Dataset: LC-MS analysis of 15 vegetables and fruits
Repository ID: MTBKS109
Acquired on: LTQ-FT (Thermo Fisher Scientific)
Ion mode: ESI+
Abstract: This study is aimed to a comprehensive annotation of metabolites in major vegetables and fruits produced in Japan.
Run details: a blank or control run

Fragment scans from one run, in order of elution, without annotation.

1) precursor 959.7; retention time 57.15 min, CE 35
317.0 [48%]; 452.1 [57%]; 821.3 [20%]; 923.4 [22%]; 941.2 [42%]; 959.9 [100%]

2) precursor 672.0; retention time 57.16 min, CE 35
249.2 [23%]; 321.6 [19%]; 334.6 [17%]; 400.1 [24%]; 411.1 [15%]; 423.8 [15%]; 453.4 [37%]; 455.1 [87%]; 468.6 [11%]; 511.2 [66%]; 513.1 [100%]; 517.6 [34%]; 567.0 [20%]; 613.2 [21%]; 626.0 [23%]; 650.8 [80%]; 653.8 [84%]; 654.7 [10%]

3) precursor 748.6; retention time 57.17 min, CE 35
377.2 [37%]; 528.0 [18%]; 606.5 [19%]; 607.4 [41%]; 610.7 [34%]; 676.7 [38%]; 705.6 [38%]; 712.8 [47%]; 725.9 [32%]; 730.1 [82%]; 730.9 [100%]; 733.1 [20%]; 748.4 [55%]

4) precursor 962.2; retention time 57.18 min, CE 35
664.6 [17%]; 667.0 [37%]; 681.6 [31%]; 839.3 [16%]; 914.5 [100%]; 916.1 [23%]; 924.0 [18%]; 943.8 [39%]

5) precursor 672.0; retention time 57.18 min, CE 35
335.3 [20%]; 356.6 [32%]; 397.3 [49%]; 415.2 [47%]; 427.1 [27%]; 447.3 [25%]; 463.1 [26%]; 468.4 [41%]; 473.6 [28%]; 513.1 [40%]; 527.1 [22%]; 616.9 [20%]; 634.1 [27%]; 648.5 [39%]; 653.4 [100%]; 654.1 [62%]; 654.9 [37%]; 657.2 [27%]

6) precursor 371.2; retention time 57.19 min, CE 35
133.0 [14%]; 177.0 [9%]; 202.9 [2%]; 219.0 [2%]; 229.3 [2%]; 257.2 [2%]; 259.2 [7%]; 265.1 [5%]; 283.1 [5%]; 309.3 [6%]; 325.1 [6%]; 327.1 [8%]; 329.7 [13%]; 330.7 [2%]; 335.1 [12%]; 353.1 [100%]; 361.8 [2%]; 365.0 [5%]

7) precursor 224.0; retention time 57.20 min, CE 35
124.1 [1%]; 180.0 [2%]; 182.9 [100%]; 196.0 [1%]; 200.8 [7%]; 206.1 [3%]; 207.2 [8%]; 208.0 [11%]

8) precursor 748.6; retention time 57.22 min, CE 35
363.5 [32%]; 493.1 [14%]; 532.3 [9%]; 545.1 [29%]; 654.4 [7%]; 687.4 [10%]; 688.3 [9%]; 704.0 [33%]; 729.5 [100%]; 730.3 [54%]; 731.5 [10%]; 735.1 [17%]; 739.8 [67%]; 748.7 [69%]

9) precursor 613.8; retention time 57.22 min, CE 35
306.6 [100%]; 307.6 [54%]; 338.4 [16%]; 349.6 [26%]; 370.3 [27%]; 397.4 [31%]; 455.4 [13%]; 497.5 [35%]; 528.9 [22%]; 567.5 [15%]; 568.5 [34%]; 572.6 [16%]; 577.4 [33%]; 578.7 [31%]; 594.9 [79%]; 595.8 [64%]; 601.2 [14%]; 603.7 [19%]

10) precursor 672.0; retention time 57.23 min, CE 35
336.1 [34%]; 349.3 [27%]; 353.5 [38%]; 388.1 [33%]; 394.7 [41%]; 425.3 [40%]; 455.0 [37%]; 525.2 [45%]; 531.1 [30%]; 585.6 [24%]; 599.9 [26%]; 619.1 [60%]; 630.6 [30%]; 650.8 [59%]; 653.1 [66%]; 654.2 [100%]; 655.2 [24%]; 664.2 [35%]

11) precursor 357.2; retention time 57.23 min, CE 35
175.0 [1%]; 201.6 [1%]; 214.2 [2%]; 243.3 [2%]; 245.3 [4%]; 283.2 [1%]; 287.9 [2%]; 294.0 [1%]; 299.1 [1%]; 300.8 [1%]; 303.1 [2%]; 311.1 [2%]; 314.9 [5%]; 315.8 [8%]; 321.2 [13%]; 329.5 [1%]; 339.2 [100%]; 340.5 [3%]

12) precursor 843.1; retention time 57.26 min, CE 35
314.6 [16%]; 445.9 [42%]; 599.0 [16%]; 717.3 [10%]; 780.7 [33%]; 784.3 [12%]; 788.5 [17%]; 799.4 [47%]; 813.1 [60%]; 824.5 [100%]; 825.1 [35%]

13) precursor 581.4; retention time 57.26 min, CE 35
223.2 [16%]; 313.4 [16%]; 333.2 [17%]; 365.2 [15%]; 395.2 [26%]; 449.1 [17%]; 466.8 [23%]; 483.4 [20%]; 489.3 [26%]; 505.3 [26%]; 523.0 [19%]; 532.2 [15%]; 539.7 [58%]; 562.5 [20%]; 563.4 [100%]; 564.2 [72%]; 565.1 [36%]; 568.1 [29%]

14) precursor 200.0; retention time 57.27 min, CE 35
69.0 [2%]; 71.8 [2%]; 81.0 [2%]; 82.0 [2%]; 82.9 [2%]; 83.9 [3%]; 93.9 [2%]; 95.9 [1%]; 96.9 [6%]; 97.8 [3%]; 110.9 [2%]; 122.0 [2%]; 126.0 [2%]; 136.1 [1%]; 158.8 [100%]; 176.7 [2%]; 182.0 [6%]; 182.9 [2%]

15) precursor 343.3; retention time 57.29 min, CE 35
269.1 [1%]; 299.3 [1%]; 301.1 [1%]; 302.1 [3%]; 307.3 [4%]; 325.3 [100%]; 326.1 [2%]; 337.3 [1%]

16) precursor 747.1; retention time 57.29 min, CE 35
310.1 [59%]; 351.1 [42%]; 395.2 [34%]; 415.4 [12%]; 425.0 [16%]; 453.3 [37%]; 521.4 [31%]; 530.1 [23%]; 571.1 [22%]; 617.5 [13%]; 653.7 [13%]; 698.3 [100%]; 700.0 [27%]; 700.7 [51%]; 703.0 [58%]; 715.5 [87%]; 728.5 [50%]; 740.5 [11%]

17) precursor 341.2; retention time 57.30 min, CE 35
120.9 [5%]; 134.9 [3%]; 146.9 [3%]; 161.1 [4%]; 179.2 [2%]; 227.1 [2%]; 245.3 [4%]; 247.2 [3%]; 281.0 [2%]; 283.3 [4%]; 295.2 [2%]; 296.9 [2%]; 305.2 [4%]; 313.3 [4%]; 318.2 [4%]; 323.2 [100%]; 324.0 [2%]; 329.8 [3%]

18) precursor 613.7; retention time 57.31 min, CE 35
306.5 [35%]; 307.3 [100%]; 308.3 [25%]; 338.6 [15%]; 350.7 [16%]; 415.5 [25%]; 448.5 [16%]; 455.1 [26%]; 475.0 [14%]; 484.2 [51%]; 527.3 [23%]; 552.5 [25%]; 581.5 [27%]; 590.8 [14%]; 595.2 [37%]; 596.4 [52%]; 604.4 [17%]; 613.6 [46%]

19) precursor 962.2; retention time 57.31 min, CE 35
649.3 [34%]; 902.0 [13%]; 923.7 [42%]; 926.1 [100%]; 944.9 [9%]; 948.4 [21%]; 962.3 [34%]

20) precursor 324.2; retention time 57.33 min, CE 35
212.0 [3%]; 268.1 [100%]; 306.2 [1%]

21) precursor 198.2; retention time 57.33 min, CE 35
66.9 [15%]; 68.9 [43%]; 71.9 [20%]; 78.9 [17%]; 80.9 [47%]; 82.8 [100%]; 85.9 [17%]; 92.9 [40%]; 94.8 [47%]; 96.8 [86%]; 99.9 [35%]; 107.0 [46%]; 111.0 [26%]; 114.0 [33%]; 121.0 [55%]; 125.0 [16%]; 128.1 [25%]; 180.0 [21%]

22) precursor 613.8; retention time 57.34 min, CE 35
242.8 [28%]; 305.3 [58%]; 306.3 [56%]; 307.3 [100%]; 309.3 [30%]; 349.4 [31%]; 350.5 [35%]; 373.3 [35%]; 415.3 [43%]; 455.0 [61%]; 467.6 [58%]; 523.2 [36%]; 551.6 [75%]; 553.4 [52%]; 567.6 [50%]; 577.0 [39%]; 595.7 [67%]; 613.7 [32%]

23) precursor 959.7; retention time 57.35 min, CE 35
575.5 [13%]; 677.6 [40%]; 760.1 [62%]; 760.7 [19%]; 874.3 [100%]; 887.2 [23%]; 915.5 [36%]; 941.9 [38%]; 959.7 [89%]

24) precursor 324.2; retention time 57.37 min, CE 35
212.1 [4%]; 268.1 [100%]; 306.1 [1%]

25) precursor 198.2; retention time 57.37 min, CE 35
68.9 [50%]; 71.9 [16%]; 78.8 [22%]; 80.9 [50%]; 82.9 [90%]; 92.9 [41%]; 95.0 [65%]; 96.8 [100%]; 99.9 [33%]; 107.0 [52%]; 111.0 [29%]; 113.8 [31%]; 120.9 [51%]; 125.0 [22%]; 128.1 [36%]; 139.0 [17%]; 163.1 [16%]; 180.1 [23%]

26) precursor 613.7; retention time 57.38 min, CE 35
223.2 [29%]; 306.5 [50%]; 307.5 [77%]; 328.3 [19%]; 337.5 [21%]; 371.0 [29%]; 388.8 [22%]; 397.2 [29%]; 427.6 [27%]; 450.0 [18%]; 473.1 [30%]; 481.5 [58%]; 483.9 [73%]; 499.4 [25%]; 539.0 [18%]; 595.1 [73%]; 596.1 [100%]; 601.5 [26%]

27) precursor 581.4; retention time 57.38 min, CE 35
239.3 [10%]; 275.2 [9%]; 279.1 [14%]; 313.5 [11%]; 397.4 [18%]; 411.2 [15%]; 439.5 [13%]; 444.8 [12%]; 468.0 [22%]; 507.3 [20%]; 511.5 [24%]; 522.5 [13%]; 534.4 [12%]; 561.3 [12%]; 563.1 [100%]; 564.3 [37%]; 565.2 [16%]; 575.5 [12%]

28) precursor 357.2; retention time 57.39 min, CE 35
121.1 [1%]; 135.1 [1%]; 161.0 [2%]; 219.3 [2%]; 245.3 [2%]; 293.1 [2%]; 297.2 [3%]; 299.1 [1%]; 311.1 [4%]; 312.0 [2%]; 315.7 [9%]; 321.3 [11%]; 329.3 [2%]; 336.6 [1%]; 339.3 [100%]; 340.1 [2%]; 341.1 [1%]; 348.3 [1%]

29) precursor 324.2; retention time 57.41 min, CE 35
212.1 [4%]; 268.1 [100%]

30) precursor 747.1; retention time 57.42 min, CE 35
473.3 [17%]; 477.3 [21%]; 493.5 [24%]; 547.1 [24%]; 548.5 [39%]; 571.3 [20%]; 587.4 [18%]; 599.3 [30%]; 664.7 [15%]; 668.4 [33%]; 681.3 [19%]; 691.4 [16%]; 701.0 [30%]; 705.0 [25%]; 708.6 [81%]; 725.0 [17%]; 728.3 [23%]; 729.1 [100%]

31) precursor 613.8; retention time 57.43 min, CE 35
291.3 [26%]; 307.2 [100%]; 309.3 [19%]; 349.5 [33%]; 355.3 [39%]; 415.2 [21%]; 455.2 [19%]; 494.2 [24%]; 539.4 [28%]; 550.0 [22%]; 554.0 [23%]; 567.6 [29%]; 569.8 [33%]; 571.2 [26%]; 577.3 [21%]; 583.6 [30%]; 595.3 [61%]; 596.1 [68%]

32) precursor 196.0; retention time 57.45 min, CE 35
88.8 [3%]; 110.0 [4%]; 113.9 [6%]; 126.0 [3%]; 133.5 [5%]; 134.2 [4%]; 137.8 [9%]; 139.0 [34%]; 151.8 [6%]; 154.9 [100%]; 160.0 [3%]; 168.1 [3%]; 172.8 [4%]; 175.3 [20%]; 178.0 [38%]; 179.0 [5%]; 184.1 [4%]; 195.9 [7%]

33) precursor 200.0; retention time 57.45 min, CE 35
69.9 [3%]; 71.9 [2%]; 80.9 [1%]; 81.9 [1%]; 82.9 [4%]; 83.9 [5%]; 96.9 [4%]; 97.9 [4%]; 108.0 [2%]; 111.3 [3%]; 112.1 [4%]; 115.0 [1%]; 122.0 [3%]; 125.0 [2%]; 158.9 [100%]; 164.1 [2%]; 176.8 [3%]; 182.0 [8%]

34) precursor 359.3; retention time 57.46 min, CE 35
121.1 [2%]; 187.1 [2%]; 247.3 [2%]; 255.0 [5%]; 256.0 [2%]; 281.1 [2%]; 291.1 [2%]; 299.2 [2%]; 313.0 [15%]; 314.7 [4%]; 315.4 [2%]; 318.0 [3%]; 323.3 [20%]; 331.1 [5%]; 341.2 [100%]; 342.2 [3%]; 343.7 [5%]; 344.3 [4%]

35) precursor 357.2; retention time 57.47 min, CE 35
123.0 [1%]; 187.0 [1%]; 192.9 [1%]; 226.9 [3%]; 240.9 [1%]; 245.4 [2%]; 268.8 [2%]; 284.5 [1%]; 286.8 [1%]; 304.1 [2%]; 311.1 [2%]; 315.2 [3%]; 315.9 [6%]; 321.2 [15%]; 329.3 [1%]; 333.9 [4%]; 336.7 [1%]; 339.2 [100%]

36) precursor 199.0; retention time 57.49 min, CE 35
68.9 [41%]; 71.9 [19%]; 80.9 [55%]; 82.9 [94%]; 84.9 [18%]; 93.0 [27%]; 94.9 [46%]; 96.9 [100%]; 99.9 [31%]; 106.9 [48%]; 111.0 [70%]; 113.8 [29%]; 121.0 [49%]; 122.0 [19%]; 127.9 [25%]; 157.8 [93%]; 163.1 [24%]; 181.0 [56%]

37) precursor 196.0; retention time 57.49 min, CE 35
83.8 [3%]; 88.8 [4%]; 126.0 [3%]; 133.0 [4%]; 134.1 [5%]; 138.3 [18%]; 139.0 [29%]; 149.9 [4%]; 151.9 [4%]; 153.9 [3%]; 154.8 [100%]; 161.1 [5%]; 168.0 [3%]; 173.0 [3%]; 175.2 [20%]; 178.1 [24%]; 184.1 [4%]; 185.3 [5%]

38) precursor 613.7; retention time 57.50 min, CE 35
307.4 [55%]; 323.4 [26%]; 332.5 [28%]; 348.9 [32%]; 367.3 [21%]; 389.0 [21%]; 397.3 [35%]; 415.4 [44%]; 455.0 [74%]; 500.9 [36%]; 525.3 [24%]; 550.0 [42%]; 567.5 [54%]; 568.5 [21%]; 577.8 [24%]; 595.3 [100%]; 597.4 [33%]; 613.7 [22%]

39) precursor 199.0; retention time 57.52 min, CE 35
68.9 [39%]; 72.0 [24%]; 80.8 [40%]; 82.9 [100%]; 93.0 [44%]; 95.0 [41%]; 97.0 [92%]; 99.9 [43%]; 107.0 [50%]; 109.1 [20%]; 111.0 [58%]; 114.0 [21%]; 121.0 [47%]; 125.0 [30%]; 128.0 [23%]; 157.9 [68%]; 180.3 [31%]; 181.1 [54%]

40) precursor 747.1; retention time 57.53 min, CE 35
442.4 [33%]; 517.2 [9%]; 592.3 [67%]; 700.9 [18%]; 703.7 [25%]; 704.6 [25%]; 705.9 [15%]; 710.9 [95%]; 724.6 [42%]; 729.2 [100%]; 729.9 [40%]

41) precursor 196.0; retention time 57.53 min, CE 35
68.9 [3%]; 83.9 [3%]; 94.8 [4%]; 134.3 [6%]; 135.0 [4%]; 137.9 [20%]; 139.0 [17%]; 149.1 [3%]; 152.0 [14%]; 154.8 [100%]; 162.5 [3%]; 167.2 [5%]; 168.1 [6%]; 175.4 [20%]; 178.0 [21%]; 179.2 [3%]; 184.2 [9%]; 186.8 [5%]

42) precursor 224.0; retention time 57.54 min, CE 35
180.0 [1%]; 182.8 [100%]; 200.7 [4%]; 203.9 [2%]; 205.9 [4%]; 207.0 [7%]; 208.0 [6%]

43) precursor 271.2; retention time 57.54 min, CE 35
92.8 [3%]; 143.0 [3%]; 147.0 [7%]; 161.0 [5%]; 170.9 [3%]; 187.1 [4%]; 189.2 [4%]; 197.1 [5%]; 201.0 [3%]; 211.1 [10%]; 213.1 [3%]; 215.3 [5%]; 224.9 [4%]; 229.1 [9%]; 229.9 [7%]; 234.9 [4%]; 253.1 [100%]; 259.5 [3%]

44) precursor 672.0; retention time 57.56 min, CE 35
265.0 [23%]; 303.1 [15%]; 311.2 [24%]; 346.4 [34%]; 351.1 [58%]; 352.9 [33%]; 411.5 [41%]; 415.1 [29%]; 463.0 [39%]; 513.2 [100%]; 531.0 [48%]; 545.7 [31%]; 568.4 [28%]; 625.4 [20%]; 626.7 [27%]; 631.0 [38%]; 653.4 [40%]; 654.2 [100%]

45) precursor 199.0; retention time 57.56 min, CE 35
69.0 [39%]; 71.9 [23%]; 80.9 [54%]; 82.9 [90%]; 83.9 [19%]; 92.9 [45%]; 94.9 [43%]; 96.9 [99%]; 99.8 [42%]; 107.0 [49%]; 111.0 [54%]; 114.0 [26%]; 121.0 [54%]; 125.0 [22%]; 127.9 [24%]; 157.9 [100%]; 163.1 [21%]; 181.1 [50%]

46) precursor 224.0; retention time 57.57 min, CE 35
153.0 [2%]; 164.9 [2%]; 177.8 [2%]; 180.1 [3%]; 182.9 [100%]; 200.8 [6%]; 204.7 [2%]; 205.7 [2%]; 206.8 [10%]; 208.0 [12%]; 209.8 [2%]; 212.2 [1%]

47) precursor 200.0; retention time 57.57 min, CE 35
68.8 [2%]; 80.7 [3%]; 81.8 [2%]; 82.8 [4%]; 83.9 [3%]; 85.9 [2%]; 93.9 [3%]; 97.0 [3%]; 98.0 [6%]; 108.0 [4%]; 111.9 [2%]; 124.0 [2%]; 157.9 [3%]; 158.8 [100%]; 164.1 [3%]; 182.0 [9%]; 183.1 [2%]; 191.0 [2%]

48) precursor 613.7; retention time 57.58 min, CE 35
273.1 [32%]; 307.2 [78%]; 355.3 [41%]; 369.0 [23%]; 415.3 [56%]; 455.0 [40%]; 458.1 [23%]; 460.3 [25%]; 517.2 [31%]; 550.7 [20%]; 573.0 [84%]; 577.5 [38%]; 580.8 [23%]; 583.3 [47%]; 594.8 [100%]; 595.5 [42%]; 596.2 [44%]; 604.2 [38%]

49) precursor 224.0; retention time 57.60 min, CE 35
166.3 [1%]; 178.0 [2%]; 182.9 [100%]; 196.0 [2%]; 200.7 [6%]; 206.1 [5%]; 207.2 [10%]; 208.2 [8%]; 210.0 [3%]

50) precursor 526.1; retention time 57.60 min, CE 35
177.1 [22%]; 200.3 [44%]; 221.4 [41%]; 239.2 [26%]; 283.0 [26%]; 308.3 [31%]; 317.4 [60%]; 329.8 [23%]; 364.9 [29%]; 367.1 [90%]; 385.2 [49%]; 393.3 [23%]; 395.3 [21%]; 434.3 [30%]; 484.4 [28%]; 493.9 [42%]; 508.4 [100%]; 509.3 [82%]

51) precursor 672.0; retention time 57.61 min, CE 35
236.2 [30%]; 329.3 [31%]; 402.3 [23%]; 425.2 [41%]; 454.8 [100%]; 465.5 [37%]; 484.2 [52%]; 523.3 [34%]; 531.2 [40%]; 553.5 [35%]; 576.2 [28%]; 598.5 [35%]; 630.5 [46%]; 634.1 [41%]; 637.0 [69%]; 653.0 [75%]; 654.3 [90%]; 660.9 [99%]

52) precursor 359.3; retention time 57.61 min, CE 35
199.1 [3%]; 204.1 [2%]; 207.0 [3%]; 231.7 [3%]; 237.0 [4%]; 251.2 [4%]; 254.7 [2%]; 263.5 [3%]; 280.9 [3%]; 299.2 [3%]; 313.1 [10%]; 314.9 [3%]; 317.6 [11%]; 318.3 [3%]; 323.2 [19%]; 341.1 [100%]; 344.1 [4%]; 345.2 [3%]

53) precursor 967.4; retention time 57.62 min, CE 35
424.7 [37%]; 685.4 [100%]; 706.5 [28%]; 761.0 [94%]; 907.9 [19%]; 931.1 [25%]; 948.9 [23%]

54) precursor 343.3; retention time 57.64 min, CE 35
123.0 [1%]; 249.1 [2%]; 296.9 [1%]; 301.9 [4%]; 307.2 [3%]; 312.0 [1%]; 315.2 [1%]; 325.2 [100%]; 326.1 [1%]

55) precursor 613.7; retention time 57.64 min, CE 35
298.0 [27%]; 305.5 [35%]; 306.6 [86%]; 307.6 [100%]; 310.7 [20%]; 366.4 [20%]; 367.3 [39%]; 371.0 [27%]; 397.3 [20%]; 415.2 [25%]; 514.7 [23%]; 567.1 [23%]; 567.8 [20%]; 571.7 [20%]; 589.5 [32%]; 594.8 [35%]; 595.5 [83%]; 596.8 [33%]

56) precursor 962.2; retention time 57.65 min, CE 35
695.1 [41%]; 746.1 [100%]; 751.5 [64%]; 781.2 [59%]; 810.7 [79%]

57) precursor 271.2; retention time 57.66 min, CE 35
123.0 [3%]; 143.0 [6%]; 147.0 [13%]; 155.0 [6%]; 161.0 [3%]; 165.0 [3%]; 175.1 [4%]; 187.0 [4%]; 197.0 [6%]; 209.0 [7%]; 211.1 [4%]; 225.0 [5%]; 227.1 [3%]; 229.1 [9%]; 230.1 [4%]; 235.2 [6%]; 253.1 [100%]; 262.3 [5%]

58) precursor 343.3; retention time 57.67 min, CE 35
109.2 [1%]; 296.9 [1%]; 300.9 [1%]; 301.8 [1%]; 307.2 [3%]; 325.3 [100%]

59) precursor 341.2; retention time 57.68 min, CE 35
108.9 [4%]; 120.9 [3%]; 123.0 [2%]; 135.0 [4%]; 147.0 [1%]; 160.9 [2%]; 175.0 [2%]; 187.0 [1%]; 227.3 [1%]; 230.5 [1%]; 247.4 [3%]; 253.2 [1%]; 254.9 [1%]; 283.1 [3%]; 285.3 [2%]; 299.5 [3%]; 305.2 [3%]; 323.2 [100%]

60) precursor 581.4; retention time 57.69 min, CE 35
215.0 [19%]; 246.0 [24%]; 271.1 [20%]; 279.1 [42%]; 420.2 [23%]; 423.6 [16%]; 425.3 [16%]; 451.7 [17%]; 478.6 [15%]; 485.1 [46%]; 518.1 [14%]; 536.7 [15%]; 545.1 [29%]; 561.3 [39%]; 563.0 [38%]; 563.8 [100%]; 564.6 [20%]; 571.6 [62%]
